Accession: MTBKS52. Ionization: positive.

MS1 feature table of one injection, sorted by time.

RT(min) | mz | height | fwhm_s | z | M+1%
16.56 | 655.622 | 8.9e0 | 4 | - | -
16.57 | 602.565 | 3.0e1 | 6 | - | -
16.57 | 688.674 | 2.5e1 | 4 | - | -
16.57 | 102.090 | 2.0e1 | 4 | - | -
16.58 | 273.171 | 3.6e1 | 4 | - | -
16.58 | 648.639 | 3.5e1 | 10 | - | -
16.58 | 526.531 | 2.3e1 | 4 | - | -
16.58 | 496.464 | 1.2e1 | 3 | - | -
16.59 | 636.634 | 3.7e1 | 5 | - | -
16.59 | 596.607 | 3.6e1 | 7 | - | -
16.59 | 579.566 | 2.7e1 | 11 | - | -
16.59 | 588.535 | 2.3e1 | 3 | - | -
16.59 | 649.632 | 2.0e1 | 8 | - | -
16.59 | 544.508 | 1.4e1 | 3 | - | -
16.59 | 223.995 | 1.4e1 | 6 | - | -
16.59 | 101.013 | 5.1e0 | 3 | - | -
16.60 | 621.619 | 2.8e1 | 7 | - | -
16.60 | 536.527 | 2.6e1 | 4 | - | -
16.60 | 644.627 | 2.5e1 | 5 | - | -
16.60 | 560.515 | 2.2e1 | 5 | - | -
16.60 | 556.578 | 2.1e1 | 9 | - | -
16.60 | 690.664 | 1.5e1 | 6 | - | -
16.60 | 612.190 | 1.4e1 | 5 | - | -
16.60 | 558.494 | 1.4e1 | 4 | - | -
16.60 | 527.539 | 1.3e1 | 5 | - | -
16.60 | 545.471 | 1.2e1 | 8 | - | -
16.61 | 650.652 | 2.9e1 | 6 | - | -
16.61 | 630.590 | 2.9e1 | 5 | - | -
16.61 | 522.494 | 2.7e1 | 4 | - | -
16.61 | 674.648 | 2.1e1 | 6 | - | -
16.61 | 495.471 | 1.1e1 | 4 | - | -
16.62 | 590.563 | 3.5e1 | 4 | - | -
16.62 | 619.595 | 2.5e1 | 6 | - | -
16.62 | 715.184 | 1.5e1 | 8 | - | -
16.62 | 603.580 | 1.5e1 | 5 | - | -
16.62 | 663.461 | 1.1e1 | 7 | - | -
16.63 | 182.986 | 2.4e1 | 4 | - | -
16.63 | 605.581 | 2.3e1 | 5 | - | -
16.63 | 672.651 | 2.3e1 | 5 | - | -
16.63 | 647.628 | 2.0e1 | 11 | - | -
16.63 | 676.685 | 1.9e1 | 8 | - | -
16.63 | 110.024 | 1.3e1 | 4 | - | -
16.63 | 103.962 | 2.6e1 | 5 | - | -
16.63 | 672.638 | 2.1e1 | 7 | - | -
16.63 | 612.632 | 1.3e1 | 7 | - | -
16.63 | 124.089 | 1.1e1 | 10 | - | -
16.63 | 186.988 | 9.0e0 | 4 | - | -
16.64 | 508.487 | 1.7e1 | 3 | - | -
16.64 | 498.504 | 1.7e1 | 12 | - | -
16.64 | 140.996 | 1.2e1 | 5 | - | -
16.64 | 304.977 | 9.6e0 | 5 | - | -
16.64 | 658.520 | 9.0e0 | 5 | - | -
16.65 | 634.628 | 3.6e1 | 4 | - | -
16.65 | 540.554 | 2.7e1 | 8 | - | -
16.65 | 150.033 | 1.8e1 | 4 | - | -
16.65 | 406.337 | 1.4e1 | 2 | - | -
16.65 | 265.968 | 1.1e1 | 5 | - | -
16.65 | 740.687 | 7.1e0 | 2 | - | -
16.66 | 534.507 | 2.2e1 | 4 | - | -
16.66 | 539.543 | 1.9e1 | 4 | - | -
16.66 | 170.099 | 1.8e1 | 7 | - | -
16.67 | 551.533 | 1.6e1 | 4 | - | -
16.67 | 544.491 | 1.2e1 | 4 | - | -
16.68 | 182.193 | 3.2e1 | 11 | - | -
16.68 | 562.549 | 3.1e1 | 4 | - | -
16.68 | 103.959 | 2.7e1 | 8 | - | -
16.68 | 395.314 | 1.7e1 | 3 | - | -
16.68 | 526.430 | 1.1e1 | 6 | - | -
16.68 | 629.567 | 8.1e0 | 4 | - | -
16.68 | 604.581 | 3.9e1 | 3 | - | -
16.68 | 650.667 | 2.6e1 | 6 | - | -
16.68 | 684.639 | 1.4e1 | 7 | - | -
16.68 | 702.690 | 1.3e1 | 9 | - | -
16.69 | 548.526 | 3.0e1 | 3 | - | -
16.69 | 526.540 | 2.9e1 | 5 | - | -
16.69 | 759.213 | 1.5e1 | 5 | - | -
16.69 | 129.992 | 1.3e1 | 5 | - | -
16.70 | 273.169 | 3.8e1 | 3 | - | -
16.70 | 618.598 | 3.8e1 | 11 | - | -
16.70 | 593.572 | 3.4e1 | 6 | - | -
16.70 | 554.568 | 3.3e1 | 4 | - | -
16.70 | 602.560 | 2.6e1 | 5 | - | -
16.70 | 617.588 | 1.8e1 | 5 | - | -
16.70 | 584.477 | 6.1e0 | 5 | - | -
16.71 | 582.588 | 3.0e1 | 4 | - | -
16.71 | 635.631 | 2.5e1 | 4 | - | -
16.71 | 611.625 | 1.2e1 | 6 | - | -
16.72 | 111.021 | 3.4e1 | 11 | - | -
16.72 | 633.612 | 2.3e1 | 4 | - | -
16.72 | 573.508 | 1.7e1 | 5 | - | -
16.72 | 508.488 | 1.6e1 | 6 | - | -
16.72 | 102.092 | 1.5e1 | 12 | - | -
16.72 | 659.602 | 1.3e1 | 5 | - | -
16.73 | 524.510 | 3.6e1 | 7 | - | -
16.73 | 563.527 | 1.5e1 | 5 | - | -
16.73 | 143.961 | 1.4e1 | 6 | - | -
16.74 | 582.599 | 3.4e1 | 9 | - | -
16.74 | 536.516 | 3.1e1 | 7 | - | -
16.74 | 595.602 | 2.7e1 | 6 | - | -
16.74 | 579.568 | 2.5e1 | 4 | - | -
